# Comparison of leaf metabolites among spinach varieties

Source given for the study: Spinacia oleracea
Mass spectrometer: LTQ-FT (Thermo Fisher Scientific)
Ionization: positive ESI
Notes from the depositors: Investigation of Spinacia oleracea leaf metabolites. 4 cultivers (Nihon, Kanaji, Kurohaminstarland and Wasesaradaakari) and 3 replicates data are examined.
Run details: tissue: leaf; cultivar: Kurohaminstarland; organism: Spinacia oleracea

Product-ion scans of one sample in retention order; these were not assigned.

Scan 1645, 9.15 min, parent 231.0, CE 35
81.3 7
116.3 10
126.2 6
129.3 11
143.3 23
147.2 11
151.0 11
157.2 20
184.2 15
187.1 49
189.3 8
195.1 22
199.4 40
202.1 12
213.1 100

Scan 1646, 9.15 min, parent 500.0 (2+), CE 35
216.9 16
247.1 7
295.3 13
307.9 79
320.2 13
366.3 9
391.5 13
399.0 20
447.0 100
467.9 12
481.9 8
483.4 24
512.9 8

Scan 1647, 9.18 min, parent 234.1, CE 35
72.3 29
100.4 12
116.2 16
119.1 16
122.4 13
133.9 11
135.3 11
145.0 13
148.2 17
164.3 12
169.5 17
174.7 17
178.3 18
187.2 24
188.2 54
189.4 24
191.3 31
205.0 32
206.2 100
211.2 16
215.1 43
216.0 73

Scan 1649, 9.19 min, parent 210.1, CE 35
175.0 6
192.9 100

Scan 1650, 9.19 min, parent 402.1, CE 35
151.0 6
240.5 30
291.3 8
321.2 55
342.4 11
358.2 100
360.0 11
367.1 27
371.0 16
384.2 31

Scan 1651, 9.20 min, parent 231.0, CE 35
74.3 11
81.2 10
89.2 7
109.2 10
132.8 15
144.4 15
154.9 12
159.1 10
166.1 12
185.1 7
186.9 69
199.4 32
202.5 100
212.2 62
213.0 69
214.1 4

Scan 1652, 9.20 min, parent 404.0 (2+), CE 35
308.1 100

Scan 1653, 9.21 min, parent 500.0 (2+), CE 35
207.4 18
276.3 30
295.8 12
403.6 26
420.3 15
453.0 48
481.7 100

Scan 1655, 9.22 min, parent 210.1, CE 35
175.0 6
192.9 100

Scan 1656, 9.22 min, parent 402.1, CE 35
149.3 13
186.9 32
270.2 14
304.2 39
321.1 100
339.2 32
353.9 76
357.3 62
360.3 96
365.7 62
375.3 11
384.0 90

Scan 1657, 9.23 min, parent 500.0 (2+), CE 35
201.2 24
307.9 100
391.6 12
403.2 5
403.9 27
407.3 22
410.1 8
437.3 6
481.2 17
482.2 10
490.9 32

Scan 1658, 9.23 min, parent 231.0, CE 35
83.4 6
95.4 21
110.0 17
124.1 13
130.5 13
145.2 13
147.3 27
148.1 23
155.7 21
158.3 19
174.2 45
187.1 56
199.2 25
203.1 100
212.2 21
213.3 47

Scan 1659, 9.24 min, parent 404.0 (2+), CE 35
212.1 7
308.0 100
385.1 5
386.0 5
423.1 6

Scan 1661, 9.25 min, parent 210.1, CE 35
175.0 6
193.0 100

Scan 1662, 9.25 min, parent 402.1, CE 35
162.3 16
177.8 8
205.4 19
235.2 21
240.2 17
251.3 14
276.5 44
281.2 23
286.1 19
287.3 10
291.0 62
293.1 16
320.0 30
321.3 100
341.0 34
374.9 24
384.2 37
385.1 51
388.3 12

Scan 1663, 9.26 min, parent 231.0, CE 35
84.5 12
103.4 15
111.3 11
113.1 7
115.4 10
119.9 12
122.2 15
127.4 18
130.2 10
142.5 49
157.3 10
171.3 10
179.6 32
183.1 5
184.1 8
187.1 44
199.3 22
203.5 15
212.5 100
213.3 33
214.3 14

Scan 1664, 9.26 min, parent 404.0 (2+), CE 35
212.0 4
308.0 100

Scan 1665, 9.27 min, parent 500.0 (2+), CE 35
307.3 85
308.0 44
356.3 33
407.3 45
435.0 20
439.8 62
482.1 100

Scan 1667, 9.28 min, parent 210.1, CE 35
175.1 6
192.9 100

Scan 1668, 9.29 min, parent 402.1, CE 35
131.4 15
151.7 11
195.4 27
213.5 12
215.5 14
259.3 39
276.1 100
304.5 11
313.8 22
321.2 44
325.5 22
366.3 37
369.9 12
373.7 24
378.6 36
383.3 77
384.3 16
386.2 5
393.3 71

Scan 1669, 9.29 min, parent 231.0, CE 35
83.2 10
85.4 7
110.6 6
126.2 14
127.1 9
133.4 8
145.2 17
147.2 10
156.2 36
158.7 24
160.0 22
182.1 6
183.9 12
185.2 19
186.9 66
195.1 8
198.4 12
199.2 10
212.2 40
213.2 100
214.2 7
215.4 15

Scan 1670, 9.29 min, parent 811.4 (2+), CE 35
666.7 12
680.2 59
680.9 20
722.8 15
723.5 6
728.0 6
736.8 100
737.4 33
788.3 19
789.2 9
793.6 10
995.4 4
1066.4 9
1164.6 11
1165.5 21
1166.5 8
1221.7 6
1222.6 8

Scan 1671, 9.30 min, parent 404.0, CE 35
228.3 4
308.1 100
329.0 5
386.2 7

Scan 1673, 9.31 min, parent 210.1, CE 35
175.1 6
193.0 100

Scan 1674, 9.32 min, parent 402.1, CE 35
120.2 18
121.5 47
133.3 35
173.4 9
212.8 37
228.0 53
229.0 45
262.3 27
276.0 100
286.9 41
312.4 14
320.8 47
325.4 46
328.2 48
355.4 31
358.3 29
365.9 35
378.9 33
385.2 29

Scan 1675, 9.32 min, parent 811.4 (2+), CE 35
666.2 14
667.0 5
679.8 12
680.4 56
722.8 20
723.4 5
728.6 5
736.8 100
737.5 30
788.5 18
793.3 5
794.2 5
1066.4 7
1164.5 8
1165.5 18
1166.6 6
1221.5 5
1222.4 8

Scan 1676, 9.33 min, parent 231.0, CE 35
84.3 14
102.2 9
103.9 11
127.2 26
144.4 8
145.3 10
161.3 10
172.2 22
173.0 10
175.4 19
185.0 10
187.2 100
189.6 16
198.3 14
199.3 27
202.2 31
203.1 57
208.3 28
212.1 25
213.0 52
214.1 68
216.9 19

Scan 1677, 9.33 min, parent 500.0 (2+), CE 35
289.0 40
348.8 16
365.8 21
393.1 39
399.7 25
408.1 100
409.6 9
422.9 22
435.8 33
437.8 23
464.0 20
481.5 63
575.8 31

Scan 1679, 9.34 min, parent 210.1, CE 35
175.1 7
192.9 100

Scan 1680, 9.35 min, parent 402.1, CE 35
190.1 23
225.3 40
259.4 50
266.4 23
291.3 55
321.3 100
326.3 33
327.2 38
342.8 10
353.3 38
365.4 20
376.1 21
384.2 19
384.9 32

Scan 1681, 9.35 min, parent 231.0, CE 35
106.4 7
116.3 5
117.2 12
129.3 30
136.5 13
160.2 15
169.1 6
171.0 8
184.4 6
185.4 16
187.2 21
189.4 15
196.1 13
203.1 15
213.2 100
214.2 10
216.0 9

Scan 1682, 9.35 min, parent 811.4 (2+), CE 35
666.2 15
680.2 53
681.0 19
722.8 14
723.5 5
736.7 100
737.4 30
788.5 22
793.6 11
1065.5 5
1066.4 9
1164.5 8
1165.5 20
1166.5 7
1222.5 10

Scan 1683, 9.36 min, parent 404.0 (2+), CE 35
153.3 13
172.0 15
177.4 21
185.2 9
204.1 31
212.3 24
217.1 16
239.3 21
265.3 29
308.1 98
326.0 13
328.3 12
329.1 59
340.8 9
342.3 11
359.0 9
360.2 9
367.5 23
384.1 13
385.0 79
385.9 100
390.1 39

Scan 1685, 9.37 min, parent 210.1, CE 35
175.0 6
192.9 100

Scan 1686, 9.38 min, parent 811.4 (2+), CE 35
666.1 12
667.0 5
680.3 62
681.3 5
722.8 13
723.5 5
727.8 7
736.8 100
737.4 26
788.3 17
789.0 8
793.5 10
1066.5 6
1164.7 10
1165.5 17
1166.4 5
1222.5 8

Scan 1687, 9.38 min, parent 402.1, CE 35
139.8 33
197.2 11
202.3 75
213.3 22
235.3 24
240.4 21
252.2 35
270.0 45
273.2 22
274.3 20
292.3 26
307.5 18
320.4 66
327.7 100
341.1 95
355.4 45
358.3 38
374.2 40
383.4 80
384.2 68
388.1 20

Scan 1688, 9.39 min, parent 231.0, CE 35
81.6 9
103.1 18
109.1 22
116.3 17
126.0 20
127.5 57
132.2 25
140.8 16
143.2 38
147.8 9
156.9 32
160.7 38
175.3 10
185.0 74
186.5 54
187.2 38
188.3 30
199.0 52
202.1 16
212.3 100
213.3 95
214.2 43

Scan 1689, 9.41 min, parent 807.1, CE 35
422.3 71
709.2 26
789.1 100

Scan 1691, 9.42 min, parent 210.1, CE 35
175.0 6
192.9 100

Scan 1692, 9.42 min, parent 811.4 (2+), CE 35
666.2 14
667.0 5
680.4 54
722.7 11
728.1 7
736.9 100
737.9 5
788.4 15
793.7 10
1065.5 5
1066.2 5
1164.4 7
1165.5 14
1166.4 5
1222.6 6

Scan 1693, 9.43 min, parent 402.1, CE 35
163.2 18
190.2 26
223.4 5
269.6 17
287.5 27
296.1 23
312.1 72
321.0 100
339.6 20
357.9 19
361.1 15
372.1 49
374.3 6
380.5 7
383.0 13
383.9 54
385.3 15
386.3 17

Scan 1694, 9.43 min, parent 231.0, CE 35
100.4 6
109.2 22
110.3 7
111.3 11
142.0 25
143.3 10
145.2 6
147.9 12
159.1 6
171.1 16
175.9 6
179.1 12
183.3 8
185.1 28
187.2 100
195.2 27
201.0 24
202.2 38
203.2 36
212.2 30
213.1 42
214.2 26

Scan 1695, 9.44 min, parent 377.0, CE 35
308.0 39
309.0 100

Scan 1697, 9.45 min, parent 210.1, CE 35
175.1 7
192.9 100

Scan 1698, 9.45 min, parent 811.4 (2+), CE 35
665.9 6
666.7 14
680.3 66
680.9 15
722.8 19
723.5 7
728.1 6
736.8 100
737.6 44
788.4 22
793.6 14
1065.7 6
1066.5 9
1164.5 12
1165.5 24
1166.5 7
1222.5 11

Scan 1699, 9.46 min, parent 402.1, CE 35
181.4 5
206.0 7
252.2 14
266.3 9
300.3 4
305.8 100
319.8 12
321.1 67
327.1 55
335.2 33
339.0 58
355.3 20
366.3 20
371.3 8
382.8 5
384.0 39
386.3 23

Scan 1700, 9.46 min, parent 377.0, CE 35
308.0 32
309.0 100

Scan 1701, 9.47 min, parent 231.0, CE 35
84.4 8
109.5 18
123.3 7
130.4 8
139.1 13
156.2 11
159.3 10
168.6 12
173.4 11
175.1 16
182.6 19
184.9 55
186.2 22
186.9 100
188.9 7
194.1 24
202.2 10
203.5 40
208.0 9
212.6 58
213.3 12
214.1 18

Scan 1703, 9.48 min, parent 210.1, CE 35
175.0 7
192.9 100

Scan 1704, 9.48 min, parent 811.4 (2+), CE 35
666.2 14
679.9 15
680.6 47
722.9 17
727.8 4
736.9 100
788.5 16
793.4 9
1066.5 6
1164.4 8
1165.5 15
1166.6 5
1222.5 8

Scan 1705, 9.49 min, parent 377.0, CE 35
308.0 33
309.0 100

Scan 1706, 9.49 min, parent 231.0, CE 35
97.3 13
104.3 11
129.2 21
142.8 11
153.3 13
155.3 17
159.2 15
170.2 13
171.3 12
179.1 21
184.3 13
185.3 19
186.4 100
187.2 95
189.2 10
202.3 20
203.2 22
207.6 19
212.1 32
213.3 83
216.8 31
222.2 19

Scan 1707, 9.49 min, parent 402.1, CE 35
133.1 11
134.5 14
141.4 37
195.1 35
219.1 16
231.3 42
270.3 100
276.3 20
283.3 10
288.0 49
298.0 35
306.0 52
321.2 38
327.2 60
330.0 34
340.6 19
357.9 11
374.3 9
383.8 60
384.9 96
393.1 63

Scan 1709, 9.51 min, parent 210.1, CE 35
175.0 6
192.9 100

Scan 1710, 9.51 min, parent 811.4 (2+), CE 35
666.3 16
667.2 5
679.8 9
680.5 58
722.8 13
723.6 7
736.7 100
737.5 37
788.4 22
793.6 10
1066.5 7
1164.5 8
1165.5 18
1166.6 7
1221.9 6
1222.7 6

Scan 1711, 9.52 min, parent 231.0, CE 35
109.3 45
125.2 50
129.4 26
130.4 28
161.1 18
169.1 19
171.2 23
173.1 20
179.2 51
181.2 16
182.3 17
184.1 16
185.1 79
186.6 84
187.3 100
199.1 37
202.4 17
208.1 41
211.5 28
212.7 51
213.3 32
214.4 38

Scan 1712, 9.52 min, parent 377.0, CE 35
308.1 40
309.0 100

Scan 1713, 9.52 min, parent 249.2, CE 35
86.3 8
101.4 8
115.1 47
117.2 23
132.4 10
172.6 53
173.3 100
175.2 15
188.9 6
193.1 6
203.0 4
231.0 23
233.8 5

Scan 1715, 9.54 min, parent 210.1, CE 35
175.0 8
192.9 100

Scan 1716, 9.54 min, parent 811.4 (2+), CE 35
666.2 15
667.0 5
680.2 49
680.9 13
722.8 11
723.5 5
728.0 5
736.3 15
737.0 100
788.3 12
789.0 8
793.6 8
1066.5 6
1164.5 9
1165.5 16
1166.5 6
1222.6 7
